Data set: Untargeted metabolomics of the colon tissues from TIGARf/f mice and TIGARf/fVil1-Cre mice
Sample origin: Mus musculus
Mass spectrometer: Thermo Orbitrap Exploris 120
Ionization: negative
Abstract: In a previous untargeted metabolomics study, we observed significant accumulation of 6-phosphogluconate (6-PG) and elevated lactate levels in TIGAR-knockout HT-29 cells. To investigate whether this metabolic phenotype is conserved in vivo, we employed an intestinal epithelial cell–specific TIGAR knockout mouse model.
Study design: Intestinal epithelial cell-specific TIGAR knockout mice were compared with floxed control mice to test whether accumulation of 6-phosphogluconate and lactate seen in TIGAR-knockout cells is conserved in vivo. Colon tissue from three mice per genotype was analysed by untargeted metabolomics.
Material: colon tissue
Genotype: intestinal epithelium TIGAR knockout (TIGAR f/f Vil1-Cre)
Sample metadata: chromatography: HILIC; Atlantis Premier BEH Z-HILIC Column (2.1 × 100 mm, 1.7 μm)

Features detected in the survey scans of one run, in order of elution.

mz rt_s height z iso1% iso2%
203.050 396 2.5e6 - - -
409.043 396 1.5e6 - - -
391.032 396 7.6e5 - - -
134.047 397 1.1e6 - - -
78.959 397 3.3e6 - - -
74.025 397 6.4e5 - - -
414.971 397 4.6e5 - - -
191.015 397 4.0e5 - - -
112.052 398 3.0e6 1 5 -
667.064 398 1.7e6 1 25 47
333.029 398 7.3e5 2 26 -
337.041 398 4.9e5 - - -
334.026 398 3.7e5 2 24 -
112.012 398 9.9e5 - - -
655.109 398 9.7e5 1 22 -
115.004 399 8.3e5 - - -
363.034 399 7.9e5 1 11 -
506.972 399 5.2e5 1 13 -
134.047 399 1.0e6 - - -
179.056 399 8.7e5 - - -
677.090 399 3.6e5 1 31 -
128.035 399 1.0e6 - - -
205.035 399 9.5e5 - - -
194.906 399 4.5e5 - - -
141.017 400 1.2e6 - - -
83.025 400 5.6e5 - - -
88.040 400 1.5e6 - - -
78.959 401 5.3e5 - - -
457.603 401 4.7e5 - - -
128.035 401 9.0e5 - - -
179.056 401 9.3e5 - - -
290.968 401 1.1e6 1 7 -
168.989 402 1.1e6 - - -
78.959 402 5.1e5 - - -
230.151 402 4.8e5 1 12 -
402.995 402 2.3e6 - - -
601.009 402 2.1e6 1 18 6
622.991 402 1.2e6 1 16 -
129.019 402 1.1e6 - - -
85.029 403 9.6e5 - - -
134.047 403 9.2e5 - - -
154.999 403 3.5e5 - - -
112.052 403 2.8e6 - - -
639.140 403 3.7e5 1 41 -
194.906 403 5.6e5 - - -
89.024 404 3.7e6 - - -
116.929 404 4.4e5 - - -
74.025 404 5.9e5 - - -
194.906 405 8.4e5 - - -
89.024 407 3.4e6 - - -
112.052 407 2.4e6 - - -
141.017 407 1.6e6 - - -
146.966 408 2.0e6 - - -
116.929 408 4.7e5 - - -
141.017 410 1.6e6 - - -
112.052 411 2.4e6 - - -
88.040 413 1.3e6 - - -
112.052 413 2.4e6 - - -
168.989 414 9.8e5 - - -
191.020 414 1.0e6 - - -
112.937 415 1.1e6 - - -
131.083 416 1.5e6 1 6 -
258.082 416 6.5e5 1 7 -
173.104 416 3.0e6 - - -
89.024 417 3.1e6 - - -
112.052 417 2.3e6 - - -
255.107 417 7.7e5 1 9 -
112.052 418 2.4e6 - - -
88.040 418 1.3e6 - - -
83.025 418 5.6e5 - - -
89.024 419 3.3e6 - - -
116.929 419 4.2e5 - - -
134.047 420 7.4e5 - - -
141.017 420 1.5e6 - - -
134.047 421 7.2e5 - - -
112.052 422 2.3e6 - - -
133.014 422 7.5e5 - - -
131.083 422 4.0e5 - - -
141.017 423 1.6e6 - - -
134.047 423 6.7e5 - - -
112.052 423 2.4e6 - - -
133.014 423 6.8e5 - - -
143.991 423 4.8e5 - - -
146.966 424 2.5e6 - - -
141.017 424 1.6e6 - - -
116.929 425 4.6e5 - - -
143.991 425 4.6e5 - - -
74.025 425 4.9e5 1 3 -
116.929 426 4.7e5 - - -
116.929 427 4.7e5 - - -
134.047 428 6.6e5 - - -
78.959 428 3.5e5 - - -
89.024 429 3.2e6 - - -
88.040 429 1.3e6 - - -
134.047 429 7.1e5 - - -
133.014 429 6.5e5 - - -
112.052 430 2.4e6 - - -
78.959 430 4.3e5 - - -
194.906 430 1.0e6 - - -
481.977 430 2.0e6 1 10 -
133.014 430 7.6e5 - - -
380.015 431 5.1e5 - - -
217.003 431 5.1e5 - - -
402.010 431 4.4e5 1 11 -
78.959 431 4.3e5 - - -
116.929 431 5.0e5 - - -
563.968 432 8.9e5 1 23 13
133.014 432 6.7e5 - - -
134.047 432 6.6e5 - - -
585.950 432 4.0e5 1 24 -
503.959 432 4.5e5 - - -
251.470 432 1.1e6 2 18 -
89.024 433 3.1e6 - - -
112.052 434 2.4e6 - - -
89.024 435 2.8e6 - - -
146.966 435 2.6e6 - - -
134.047 435 7.1e5 - - -
227.101 435 4.5e5 - - -
141.017 435 1.3e6 - - -
133.014 435 7.2e5 - - -
168.989 436 1.2e6 - - -
194.906 436 7.1e5 - - -
128.035 436 5.8e5 - - -
89.024 436 3.0e6 - - -
88.040 436 1.2e6 - - -
116.929 436 3.8e5 - - -
83.025 436 5.5e5 - - -
146.966 437 3.2e6 - - -
168.989 437 1.2e6 - - -
131.083 437 6.0e5 1 7 -
133.014 438 7.0e5 - - -
194.906 438 5.5e5 - - -
230.076 438 8.3e5 - - -
128.035 438 6.3e5 - - -
146.966 439 3.1e6 - - -
146.102 439 3.9e5 1 8 -
227.101 439 6.9e5 - - -
141.017 439 1.3e6 - - -
134.047 439 6.4e5 - - -
194.906 440 5.2e5 - - -
227.101 441 6.2e5 - - -
89.024 441 3.0e6 - - -
112.052 442 2.4e6 - - -
227.101 442 5.2e5 - - -
133.014 443 4.9e5 - - -
143.991 444 4.0e5 - - -
134.047 444 6.3e5 - - -
89.024 445 2.7e6 - - -
112.052 445 2.4e6 - - -
168.989 445 1.2e6 - - -
134.047 446 6.0e5 - - -
89.024 446 2.8e6 - - -
168.989 447 1.2e6 - - -
143.991 447 4.7e5 - - -
89.024 447 2.5e6 - - -
141.017 447 1.6e6 - - -
146.966 447 3.0e6 - - -
89.024 448 2.8e6 - - -
112.052 448 2.4e6 - - -
88.040 448 1.2e6 - - -
143.991 448 5.2e5 1 3 -
141.017 449 1.7e6 - - -
88.040 450 1.1e6 - - -
146.966 451 3.1e6 - - -
168.989 451 1.2e6 - - -
116.929 451 4.4e5 - - -
112.052 452 2.4e6 - - -
143.991 452 6.0e5 - - -
112.052 452 2.3e6 - - -
194.906 453 4.8e5 - - -
143.991 453 6.0e5 - - -
116.929 453 4.2e5 - - -
134.047 453 5.9e5 - - -
146.966 455 3.0e6 1 1 -
88.040 455 1.2e6 - - -
74.025 455 4.4e5 - - -
89.024 455 2.7e6 - - -
89.024 456 2.6e6 - - -
128.035 456 5.4e5 - - -
146.966 456 3.0e6 - - -
134.047 456 5.7e5 - - -
143.991 457 6.4e5 - - -
89.024 457 2.5e6 - - -
141.017 457 1.8e6 - - -
194.906 457 5.0e5 - - -
168.989 458 1.2e6 - - -
134.047 458 5.8e5 - - -
112.052 459 2.4e6 - - -
134.047 459 5.6e5 - - -
168.989 460 1.2e6 - - -
112.052 461 2.4e6 - - -
143.991 462 6.3e5 - - -
89.024 462 2.7e6 - - -
146.966 463 3.0e6 - - -
112.052 463 2.3e6 - - -
143.991 463 6.0e5 - - -
116.929 463 4.1e5 - - -
168.989 464 1.3e6 - - -
134.047 464 5.3e5 - - -
194.906 464 5.1e5 - - -
116.929 465 4.4e5 - - -
134.047 465 5.5e5 - - -
112.052 466 2.5e6 - - -
168.989 466 1.3e6 - - -
83.025 467 5.3e5 - - -
134.047 467 5.4e5 - - -
143.991 468 5.2e5 - - -
89.024 468 2.6e6 - - -
134.047 468 5.3e5 - - -
112.052 469 2.3e6 - - -
112.052 469 2.4e6 - - -
78.959 470 6.8e5 - - -
116.929 470 4.6e5 - - -
83.025 470 5.6e5 - - -
194.906 471 5.3e5 - - -
168.989 472 1.3e6 - - -
179.056 472 4.8e5 - - -
116.929 472 4.5e5 - - -
89.024 472 2.6e6 - - -
128.035 472 5.4e5 - - -
217.003 472 4.6e5 - - -
88.040 473 1.1e6 - - -
194.906 473 5.4e5 - - -
134.047 473 5.3e5 - - -
112.052 473 2.3e6 - - -
521.983 473 1.1e6 - - -
179.056 473 5.0e5 - - -
78.959 474 7.8e5 - - -
603.974 474 4.8e5 - - -
112.052 474 2.4e6 - - -
179.056 474 4.8e5 - - -
271.473 475 1.0e6 - - -
565.935 475 4.1e5 - - -
463.986 476 8.7e5 - - -
116.929 476 4.3e5 - - -
442.017 476 4.0e5 - - -
112.052 476 2.4e6 - - -
134.047 476 5.2e5 - - -
88.040 478 1.1e6 - - -
143.991 478 5.0e5 - - -
543.953 478 5.0e5 - - -
78.959 478 7.3e5 - - -
168.989 479 1.4e6 - - -
194.906 479 4.9e5 - - -
116.929 479 4.4e5 - - -
128.035 480 5.3e5 - - -
112.052 480 2.4e6 - - -
88.040 481 1.1e6 - - -
194.906 481 4.8e5 - - -
89.024 481 2.5e6 - - -
168.989 481 1.3e6 - - -
134.047 481 5.2e5 - - -
146.966 482 2.8e6 - - -
143.991 482 5.5e5 - - -
78.959 483 6.8e5 - - -
134.047 483 5.2e5 - - -
168.989 483 1.3e6 - - -
88.040 484 1.0e6 - - -
194.906 485 4.2e5 - - -
89.024 485 2.3e6 - - -
141.017 485 1.7e6 - - -
134.047 486 4.5e5 - - -
112.052 487 2.5e6 - - -
88.040 487 1.0e6 - - -
128.035 487 5.1e5 - - -
89.024 487 2.4e6 - - -
116.929 487 4.1e5 - - -
168.989 488 1.4e6 - - -
116.929 488 4.0e5 - - -
89.024 488 2.3e6 1 4 -
83.025 488 5.3e5 - - -
168.989 489 1.4e6 - - -
143.991 489 5.4e5 - - -
134.047 489 4.7e5 - - -
146.966 489 3.0e6 - - -
112.052 490 2.5e6 - - -
89.024 490 2.3e6 - - -
134.047 490 4.9e5 - - -
201.026 491 1.0e6 - - -
128.035 491 5.1e5 - - -
143.991 491 4.9e5 - - -
116.929 491 3.9e5 - - -
143.991 492 5.5e5 - - -
89.024 493 2.3e6 - - -
143.991 493 5.5e5 1 2 -
141.017 494 1.7e6 - - -
134.047 494 4.9e5 - - -
146.966 495 3.2e6 - - -
168.989 495 1.5e6 - - -
143.991 495 5.4e5 - - -
112.052 495 2.5e6 - - -
116.929 496 3.8e5 - - -
83.025 498 5.2e5 - - -
128.035 498 4.8e5 - - -
179.056 498 4.2e5 - - -
112.052 498 2.3e6 - - -
88.040 499 9.9e5 - - -
146.966 500 3.4e6 1 0 -
112.052 501 2.4e6 - - -
168.989 502 1.5e6 - - -
134.047 502 4.5e5 - - -
112.052 502 2.5e6 - - -
128.035 502 5.0e5 - - -
83.025 502 5.0e5 - - -
179.056 502 4.2e5 - - -
89.024 502 2.2e6 - - -
83.025 503 5.0e5 - - -
74.025 503 4.4e5 - - -
116.929 503 3.6e5 - - -
143.991 503 5.4e5 - - -
116.929 504 3.8e5 - - -
146.966 504 3.5e6 - - -
88.040 504 1.0e6 - - -
179.056 505 3.7e5 - - -
112.052 505 2.4e6 - - -
168.989 506 1.6e6 - - -
168.989 507 1.6e6 - - -
88.040 507 9.7e5 - - -
112.052 508 2.4e6 - - -
143.991 508 5.1e5 - - -
179.056 508 4.0e5 - - -
134.047 508 3.8e5 - - -
89.024 509 2.0e6 - - -
85.004 509 3.6e5 - - -
88.040 509 9.7e5 - - -
134.047 509 4.2e5 - - -
112.052 510 2.5e6 - - -
128.035 510 5.1e5 - - -
89.024 512 2.0e6 - - -
168.989 512 1.5e6 - - -
116.929 513 3.6e5 - - -
168.989 513 1.6e6 - - -
88.040 515 9.0e5 - - -
128.035 515 4.7e5 - - -
89.024 516 1.9e6 - - -
74.025 516 3.7e5 - - -
134.047 516 4.0e5 - - -
85.004 517 3.7e5 - - -
134.047 517 3.9e5 - - -
112.052 518 2.5e6 - - -
88.040 518 9.1e5 - - -
168.989 520 1.7e6 - - -
128.035 520 5.0e5 - - -
88.040 521 8.9e5 - - -
112.052 522 2.6e6 - - -
168.989 522 1.8e6 - - -
83.025 522 4.5e5 - - -
116.929 522 3.7e5 - - -
134.047 522 4.1e5 - - -
128.035 522 4.9e5 - - -
89.024 523 1.9e6 - - -
112.052 523 2.6e6 - - -
88.040 523 8.8e5 - - -
74.025 523 3.9e5 - - -
141.017 524 1.4e6 - - -
141.017 525 1.4e6 - - -
88.040 527 8.6e5 - - -
74.025 527 3.7e5 - - -
143.991 527 3.7e5 - - -
89.024 528 1.7e6 - - -
116.929 528 3.5e5 - - -
112.052 529 2.5e6 - - -
168.989 529 1.9e6 - - -
88.040 530 8.5e5 - - -
116.929 531 3.6e5 - - -
128.035 532 5.1e5 - - -
134.047 533 3.5e5 - - -
83.025 533 3.9e5 - - -
112.052 533 2.5e6 - - -
88.040 534 8.3e5 - - -
116.929 534 3.5e5 - - -
168.989 535 2.0e6 - - -
128.035 535 5.1e5 - - -
89.024 536 1.7e6 - - -
116.929 537 3.6e5 - - -
112.052 537 2.5e6 - - -
89.024 538 1.5e6 - - -
88.040 539 8.3e5 - - -
168.989 539 1.9e6 - - -
89.024 540 1.6e6 - - -
83.025 540 3.6e5 - - -
128.035 540 5.3e5 - - -
116.929 541 3.6e5 - - -
88.040 541 8.0e5 - - -
168.989 542 1.9e6 - - -
89.024 542 1.6e6 - - -
89.024 543 1.5e6 - - -
88.040 543 8.1e5 - - -
89.024 544 1.5e6 - - -
168.989 545 2.0e6 1 4 -
116.929 545 4.0e5 - - -
88.040 546 7.7e5 - - -
128.035 546 5.1e5 - - -
112.052 547 2.3e6 - - -
168.989 548 2.0e6 - - -
88.040 548 8.0e5 - - -
255.233 548 1.3e6 - - -
128.035 550 5.1e5 - - -
168.989 550 1.9e6 - - -
116.929 551 3.8e5 - - -
